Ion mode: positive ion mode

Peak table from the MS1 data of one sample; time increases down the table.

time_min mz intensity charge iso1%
16.95 631.543 4.5e1 - -
16.95 680.644 4.3e1 - -
16.95 508.455 3.7e1 - -
16.95 627.514 2.9e1 - -
16.95 430.886 2.7e1 - -
16.95 197.975 1.9e1 - -
16.95 401.921 1.6e1 - -
16.95 554.521 5.3e1 - -
16.95 609.554 4.5e1 - -
16.95 577.504 4.5e1 - -
16.95 565.513 4.1e1 - -
16.95 647.577 3.9e1 - -
16.95 506.434 2.8e1 - -
16.96 628.534 4.4e1 - -
16.96 414.253 3.6e1 - -
16.96 487.328 2.3e1 - -
16.97 581.532 4.0e1 - -
16.97 639.610 3.0e1 - -
16.98 642.543 3.8e1 - -
16.98 585.473 2.4e1 - -
16.98 102.098 2.2e1 - -
16.98 556.431 1.6e1 - -
16.98 477.389 8.2e0 - -
16.99 533.431 2.4e1 - -
17.00 338.768 5.3e1 - -
17.00 338.994 3.9e1 - -
17.00 407.316 3.0e1 - -
17.00 584.551 2.6e1 - -
17.00 821.505 2.5e1 - -
17.01 593.365 4.2e1 - -
17.01 284.179 4.1e1 - -
17.01 621.385 2.6e1 - -
17.01 338.057 2.3e1 - -
17.01 217.101 1.4e1 - -
17.01 565.503 4.6e1 - -
17.01 529.405 1.5e1 - -
17.02 653.536 2.2e1 - -
17.02 505.417 1.6e1 - -
17.02 782.684 1.3e1 - -
17.03 639.585 5.5e1 - -
